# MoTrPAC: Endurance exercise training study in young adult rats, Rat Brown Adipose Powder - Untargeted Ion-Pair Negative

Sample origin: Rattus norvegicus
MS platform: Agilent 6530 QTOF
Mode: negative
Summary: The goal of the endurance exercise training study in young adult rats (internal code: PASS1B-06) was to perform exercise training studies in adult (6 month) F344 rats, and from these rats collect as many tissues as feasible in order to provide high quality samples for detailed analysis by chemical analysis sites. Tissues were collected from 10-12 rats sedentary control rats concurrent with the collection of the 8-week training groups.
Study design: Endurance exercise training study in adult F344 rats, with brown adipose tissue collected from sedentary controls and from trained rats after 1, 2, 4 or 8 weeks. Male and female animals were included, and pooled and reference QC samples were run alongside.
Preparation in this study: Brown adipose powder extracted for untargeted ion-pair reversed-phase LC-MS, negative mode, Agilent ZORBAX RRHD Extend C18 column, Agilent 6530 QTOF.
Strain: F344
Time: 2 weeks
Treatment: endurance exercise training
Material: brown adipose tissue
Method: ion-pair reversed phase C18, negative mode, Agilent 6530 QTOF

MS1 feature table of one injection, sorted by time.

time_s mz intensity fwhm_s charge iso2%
459 363.008 3.2e3 11 - -
459 425.035 2.6e3 9 - -
459 342.000 2.3e3 13 - -
459 502.962 2.1e3 11 - -
460 100.935 6.8e3 31 - -
460 400.982 5.7e3 16 - -
460 372.172 5.6e3 15 1 -
460 343.970 3.7e3 16 - -
460 572.990 2.9e3 8 - -
460 438.986 2.8e3 13 - -
460 343.033 2.4e3 31 - -
460 476.966 2.2e3 10 - -
461 390.144 3.9e3 21 - -
461 545.013 3.6e3 16 - -
461 378.188 3.5e3 14 - -
461 457.150 2.9e3 12 - -
461 215.186 2.9e3 23 - -
461 188.019 2.8e3 16 - -
461 520.982 2.4e3 13 - -
461 464.015 2.2e3 15 - -
461 300.985 2.1e3 11 - -
462 176.989 4.3e3 18 - -
462 562.982 3.4e3 26 - -
462 622.975 2.9e3 28 - -
462 628.992 2.7e3 17 - -
462 261.030 2.7e3 25 - -
462 426.023 2.4e3 10 - -
462 460.190 2.4e3 13 - -
462 472.147 2.4e3 16 - -
462 501.960 2.4e3 17 - -
462 589.979 2.4e3 13 1 -
462 490.158 2.2e3 12 - -
463 296.186 7.4e3 13 1 -
463 440.965 5.3e3 12 - -
463 347.013 4.9e3 15 - -
463 358.952 4.1e3 11 - -
463 507.977 3.8e3 14 - -
463 540.970 3.7e3 12 1 -
463 382.993 3.2e3 7 - -
463 536.177 3.1e3 13 - -
463 185.044 2.8e3 13 - -
463 467.008 2.5e3 9 - -
463 662.988 2.5e3 29 - -
463 392.141 2.4e3 19 - -
463 364.963 2.2e3 15 - -
463 378.104 2.1e3 4 - -
464 303.034 1.0e4 7 - -
464 325.016 9.6e3 6 1 16
464 587.004 6.2e3 16 1 -
464 469.030 5.1e3 16 - -
464 223.021 4.7e3 15 - -
464 511.016 4.0e3 28 - -
464 299.160 3.7e3 15 - -
464 407.018 3.5e3 13 - -
464 117.930 3.5e3 13 - -
464 604.972 3.3e3 14 - -
464 103.041 3.3e3 19 - -
464 538.998 2.9e3 11 - -
464 483.968 2.7e3 8 - -
464 402.989 2.5e3 13 - -
464 669.006 2.5e3 13 - -
464 680.964 2.3e3 6 - -
464 444.997 2.2e3 5 - -
464 365.031 2.1e3 5 - -
464 472.006 2.1e3 9 - -
465 454.174 5.6e3 14 - -
465 215.922 4.0e3 14 - -
465 483.964 3.5e3 16 - -
465 484.983 2.5e3 10 - -
465 489.023 2.4e3 7 - -
465 390.001 2.4e3 18 - -
465 381.164 2.3e3 12 - -
466 425.974 5.2e3 17 - -
466 259.023 4.9e3 8 - -
467 282.959 4.8e3 18 - -
467 358.946 4.0e3 7 - -
467 343.998 3.1e3 11 - -
468 301.981 4.3e3 20 - -
468 222.953 2.6e3 26 - -
468 430.969 2.1e3 7 - -
469 96.970 9.0e3 11 - -
469 200.955 4.6e3 6 - -
469 279.916 3.5e3 5 - -
469 285.933 2.4e3 8 - -
469 124.985 2.2e3 12 - -
469 348.963 2.2e3 6 - -
470 253.969 6.4e3 7 - -
470 168.991 5.7e3 8 - -
470 360.972 4.0e3 5 - -
470 237.951 2.5e3 5 - -
470 250.995 2.3e3 6 - -
470 445.947 2.2e3 7 - -
472 182.880 2.2e3 4 - -
472 536.990 2.1e3 7 - -
473 861.025 5.0e3 5 1 13
473 599.986 3.0e3 7 - -
473 583.060 2.6e3 7 1 -
474 386.025 8.4e3 5 - -
474 423.972 8.2e3 7 - -
474 839.042 8.1e3 4 1 -
